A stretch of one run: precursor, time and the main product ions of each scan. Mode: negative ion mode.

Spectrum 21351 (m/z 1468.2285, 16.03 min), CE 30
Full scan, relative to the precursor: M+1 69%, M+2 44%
168.0439 133 / 285.2874 83 / 344.3799 100 / 481.6970 98 / 653.5683 468 / 695.5840 738 / 757.6240 999 / 758.6277 152 / 1088.7998 92 / 1327.1814 107 / 1358.5819 92 / 1464.6906 91

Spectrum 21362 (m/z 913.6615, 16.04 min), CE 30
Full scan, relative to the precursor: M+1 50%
141.0168 999 / 281.2477 40 / 757.6210 290

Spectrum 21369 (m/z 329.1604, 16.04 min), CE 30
59.0138 999 / 87.0086 253 / 88.0391 133 / 143.0716 355 / 329.1630 590

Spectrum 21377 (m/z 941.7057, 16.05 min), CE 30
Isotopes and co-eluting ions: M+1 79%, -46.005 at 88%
192.0587 50 / 200.9416 46 / 281.2485 999 / 282.2502 75 / 360.4217 49 / 403.2634 207 / 754.5490 99 / 824.5193 67 / 941.7093 659

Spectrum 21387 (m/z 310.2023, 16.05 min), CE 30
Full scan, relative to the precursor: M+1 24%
70.8994 422 / 83.1082 493 / 98.0252 999 / 178.9628 420 / 304.9553 476

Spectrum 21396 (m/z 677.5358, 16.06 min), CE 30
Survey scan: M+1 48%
95.1805 861 / 110.2625 852 / 137.3037 920 / 411.7550 999

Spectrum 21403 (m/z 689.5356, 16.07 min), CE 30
100.9332 174 / 241.2171 999 / 255.2332 623 / 634.0754 148

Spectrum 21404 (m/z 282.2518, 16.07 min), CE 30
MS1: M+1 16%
71.0802 68 / 223.0472 69 / 234.9070 61 / 282.2520 999

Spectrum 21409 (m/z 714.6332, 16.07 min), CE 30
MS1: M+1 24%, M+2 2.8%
255.2321 52 / 267.2329 999 / 268.2362 76 / 281.2488 64 / 464.3153 77

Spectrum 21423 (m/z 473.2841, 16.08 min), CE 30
59.0139 313 / 89.1270 64 / 181.8680 74 / 473.2830 999

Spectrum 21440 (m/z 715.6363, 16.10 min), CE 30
267.2331 459 / 268.2366 301 / 281.2488 999 / 434.3036 41 / 452.3151 88

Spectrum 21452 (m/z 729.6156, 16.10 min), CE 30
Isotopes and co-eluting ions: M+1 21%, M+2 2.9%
96.8979 142 / 107.9786 131 / 139.8286 154 / 227.8796 141 / 267.2338 449 / 279.2322 178 / 280.2350 172 / 281.2480 999 / 427.1786 132 / 428.5223 172 / 708.1747 152

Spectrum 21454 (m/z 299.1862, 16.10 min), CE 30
59.0140 573 / 87.0086 516 / 92.8951 347 / 123.0734 380 / 299.1896 999

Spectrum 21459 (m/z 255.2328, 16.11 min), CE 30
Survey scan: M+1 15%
87.0086 7 / 255.2327 999

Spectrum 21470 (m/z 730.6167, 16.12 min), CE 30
267.2340 581 / 279.2363 354 / 281.2489 999 / 461.3669 270

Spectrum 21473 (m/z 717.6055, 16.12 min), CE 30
267.2330 145 / 268.2365 129 / 281.2487 999 / 282.2521 844 / 452.3147 71 / 453.3185 88

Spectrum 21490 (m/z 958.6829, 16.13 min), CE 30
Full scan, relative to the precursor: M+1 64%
129.0558 40 / 155.0342 72 / 173.0454 999 / 281.2488 113 / 282.2515 53

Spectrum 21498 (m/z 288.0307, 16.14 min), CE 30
59.0138 999 / 203.9729 98 / 227.9733 177 / 228.9814 56

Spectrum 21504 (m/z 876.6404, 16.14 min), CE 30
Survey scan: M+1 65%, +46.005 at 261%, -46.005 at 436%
146.0734 685 / 196.8207 732 / 313.3621 696 / 377.7285 677 / 622.5757 999 / 638.5051 664 / 785.9777 746

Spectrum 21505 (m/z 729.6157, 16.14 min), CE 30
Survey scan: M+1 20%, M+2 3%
174.8224 882 / 261.0313 892 / 357.1732 910 / 563.6681 999

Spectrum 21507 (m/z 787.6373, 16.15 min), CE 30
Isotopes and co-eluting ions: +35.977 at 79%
89.0241 44 / 119.0349 34 / 168.0430 776 / 607.5745 34 / 787.6333 999

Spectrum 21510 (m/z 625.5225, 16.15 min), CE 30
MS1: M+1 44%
100.4339 783 / 103.2040 905 / 118.4070 999 / 197.7031 965 / 337.4564 872 / 482.1540 970

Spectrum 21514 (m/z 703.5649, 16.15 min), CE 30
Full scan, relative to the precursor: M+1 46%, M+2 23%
81.4006 915 / 90.3445 892 / 92.2364 903 / 104.6230 993 / 105.2048 969 / 153.6476 918 / 287.0014 999 / 321.2332 995 / 322.4697 903

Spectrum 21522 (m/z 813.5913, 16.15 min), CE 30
101.9340 73 / 112.9468 81 / 267.2333 227 / 281.2479 999 / 288.0020 79 / 295.2635 373 / 309.2805 639 / 339.3312 99 / 728.5892 95

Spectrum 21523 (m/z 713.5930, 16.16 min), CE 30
267.2330 999 / 464.3149 86

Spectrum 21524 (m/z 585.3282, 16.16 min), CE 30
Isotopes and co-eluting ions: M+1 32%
69.8482 55 / 91.0172 42 / 92.2304 54 / 92.2747 49 / 108.1605 46 / 122.7196 47 / 135.5791 46 / 159.0846 999 / 166.6482 48 / 348.4464 42

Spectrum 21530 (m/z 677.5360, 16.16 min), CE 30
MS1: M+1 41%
189.3561 999 / 202.5539 910 / 400.3407 914 / 520.0406 967

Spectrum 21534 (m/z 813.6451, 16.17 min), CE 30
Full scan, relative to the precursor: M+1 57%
267.2346 304 / 281.2493 999 / 285.0858 205 / 294.2893 191 / 295.2675 306 / 309.2828 348 / 330.0002 190 / 402.1070 194 / 507.0180 205

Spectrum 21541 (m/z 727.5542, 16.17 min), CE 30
122.9288 110 / 215.8039 105 / 279.2323 999 / 280.2384 137 / 281.2502 403 / 380.7423 114 / 448.3271 118 / 574.9594 126 / 667.6198 119

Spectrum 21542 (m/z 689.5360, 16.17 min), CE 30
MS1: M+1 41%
139.4685 916 / 139.9188 879 / 241.9719 999 / 326.3942 918

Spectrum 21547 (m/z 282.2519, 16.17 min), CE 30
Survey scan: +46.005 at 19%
59.0136 95 / 70.7649 77 / 77.3356 70 / 88.8033 83 / 95.5206 75 / 134.1399 89 / 282.2525 999

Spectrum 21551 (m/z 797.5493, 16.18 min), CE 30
267.2331 999 / 268.2367 497 / 279.2330 94 / 280.2348 48 / 281.2468 218 / 295.2663 80 / 447.3019 59 / 465.3173 66 / 715.5455 339 / 716.5623 121

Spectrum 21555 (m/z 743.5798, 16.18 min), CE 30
140.0122 69 / 183.1033 56 / 267.2328 999 / 267.2664 75 / 269.2502 59 / 279.2300 53 / 281.2491 503 / 282.2525 240 / 283.2627 178 / 295.2647 210 / 296.2702 51 / 297.2805 248 / 308.7801 48 / 340.8388 46 / 438.7707 49 / 743.5796 103

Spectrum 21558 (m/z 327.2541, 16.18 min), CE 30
59.0138 599 / 309.2448 302 / 327.2563 999

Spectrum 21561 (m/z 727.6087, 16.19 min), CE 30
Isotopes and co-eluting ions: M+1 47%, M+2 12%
87.0091 46 / 100.9342 65 / 158.9762 64 / 267.2322 108 / 279.2331 999 / 280.2358 106 / 281.2485 546 / 464.3188 86 / 466.3301 70 / 667.6091 313

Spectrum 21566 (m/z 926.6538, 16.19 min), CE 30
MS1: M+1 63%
127.9661 91 / 141.0169 999 / 156.0444 82 / 281.2487 95 / 283.2650 473 / 353.1323 89 / 622.5764 138 / 784.6328 422 / 806.6169 311

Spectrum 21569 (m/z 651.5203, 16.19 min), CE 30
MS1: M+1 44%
88.5306 961 / 158.6103 937 / 582.6301 999

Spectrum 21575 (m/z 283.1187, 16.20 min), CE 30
282.2516 25 / 283.1956 16 / 283.2643 999

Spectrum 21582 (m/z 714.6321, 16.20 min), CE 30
267.2330 999 / 268.2364 73 / 464.3149 83

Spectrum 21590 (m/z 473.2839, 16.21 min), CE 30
59.0139 321 / 131.0534 69 / 320.6669 66 / 470.6823 70 / 473.2824 999

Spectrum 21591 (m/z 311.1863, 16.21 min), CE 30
311.1849 370 / 311.2221 628 / 311.2589 635 / 311.2954 999 / 852.6531 260 / 2158.4956 279

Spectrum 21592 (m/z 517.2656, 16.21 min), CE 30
59.0137 999 / 109.9056 626 / 382.1617 635 / 410.4936 671

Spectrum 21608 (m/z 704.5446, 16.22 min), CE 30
76.9092 999 / 434.2583 840 / 557.1481 746 / 578.0821 855

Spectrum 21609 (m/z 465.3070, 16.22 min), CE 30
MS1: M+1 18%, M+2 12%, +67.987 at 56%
59.0138 999 / 61.9884 119 / 95.9198 123 / 182.9783 129 / 251.1026 119 / 359.0221 109 / 405.2892 333

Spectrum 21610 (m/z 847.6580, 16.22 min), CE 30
109.0355 224 / 168.0438 622 / 199.1253 277 / 255.2347 315 / 773.6157 999 / 774.6109 448 / 787.6353 602

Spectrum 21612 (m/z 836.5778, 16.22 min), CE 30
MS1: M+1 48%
88.0229 65 / 209.9284 48 / 218.0107 53 / 305.2484 999 / 306.2522 84 / 448.3182 60 / 466.3311 112 / 754.5784 248

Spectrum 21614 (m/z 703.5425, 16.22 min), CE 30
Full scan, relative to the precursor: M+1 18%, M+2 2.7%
95.9746 749 / 102.0009 749 / 120.0453 789 / 267.2350 999

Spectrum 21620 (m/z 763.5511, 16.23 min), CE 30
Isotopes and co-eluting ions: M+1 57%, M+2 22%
87.7019 43 / 87.9163 46 / 121.0294 999 / 142.8131 52

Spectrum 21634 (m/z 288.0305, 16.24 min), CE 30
59.0138 999 / 203.9733 114 / 227.9726 155

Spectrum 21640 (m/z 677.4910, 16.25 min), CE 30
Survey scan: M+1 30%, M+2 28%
386.1243 852 / 446.8379 999

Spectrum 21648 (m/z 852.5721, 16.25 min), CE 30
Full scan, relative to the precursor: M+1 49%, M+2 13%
279.1931 43 / 279.2329 999 / 280.2372 84 / 295.2663 56 / 311.2953 303 / 508.3432 49 / 770.5706 236 / 771.5756 52

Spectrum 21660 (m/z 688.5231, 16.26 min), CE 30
78.9424 970 / 103.1130 999 / 370.1428 878

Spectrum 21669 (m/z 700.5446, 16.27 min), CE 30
255.2328 999 / 256.2364 669

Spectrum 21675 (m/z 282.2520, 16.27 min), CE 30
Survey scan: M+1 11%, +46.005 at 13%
54.0944 59 / 55.3680 73 / 99.3005 65 / 100.6320 74 / 125.4269 71 / 175.4730 70 / 246.3866 76 / 282.2522 999

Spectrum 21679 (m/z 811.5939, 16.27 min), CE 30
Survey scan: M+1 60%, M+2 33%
140.0119 174 / 295.2635 48 / 354.1256 42 / 729.5919 999 / 730.5952 156

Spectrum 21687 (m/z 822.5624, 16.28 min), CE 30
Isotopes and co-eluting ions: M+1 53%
111.0648 48 / 121.1037 47 / 168.0429 105 / 279.2328 999 / 280.2357 62 / 293.2493 73 / 478.3297 64 / 624.5429 45 / 740.5660 258

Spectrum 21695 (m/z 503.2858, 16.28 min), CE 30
59.0138 999 / 97.0658 475 / 99.0455 500 / 483.8576 358

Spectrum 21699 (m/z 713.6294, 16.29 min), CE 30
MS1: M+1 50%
121.0298 151 / 267.2330 999 / 281.2501 53

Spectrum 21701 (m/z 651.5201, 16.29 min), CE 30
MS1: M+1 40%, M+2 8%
94.3237 891 / 134.1531 999 / 319.9141 829

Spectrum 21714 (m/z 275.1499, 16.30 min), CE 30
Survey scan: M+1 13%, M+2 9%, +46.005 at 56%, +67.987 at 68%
57.0347 619 / 59.0140 999 / 61.9492 396 / 65.0744 391 / 87.0088 617 / 94.9045 365 / 143.0714 978 / 275.1518 983

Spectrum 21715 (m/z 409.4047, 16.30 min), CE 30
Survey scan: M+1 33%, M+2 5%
409.4051 999

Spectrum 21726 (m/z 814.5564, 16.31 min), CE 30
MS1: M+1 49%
89.9571 163 / 120.1569 172 / 148.8310 183 / 188.1151 191 / 241.2186 300 / 269.2493 999 / 283.2646 576 / 309.2827 209 / 388.8791 187 / 732.5559 502 / 734.6151 157

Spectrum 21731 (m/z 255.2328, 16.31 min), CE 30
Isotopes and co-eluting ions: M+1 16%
87.0086 6 / 255.2326 999

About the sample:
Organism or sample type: Caenorhabditis elegans
Acquired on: Thermo Orbitrap ID-X Tribrid
This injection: medium: NGM plates with OP50, 51 mM NaCl; time: day 1 adult; method: negative mode lipidomics, C18; genotype: osm-8(dr170) ptr-23(dr180) double mutant; material: whole worms (day 1 adults); chromatography: Reversed phase; Thermo Accucore Vanquish C18+ UHPLC (100 x 2.1mm, 1.5um)
Project: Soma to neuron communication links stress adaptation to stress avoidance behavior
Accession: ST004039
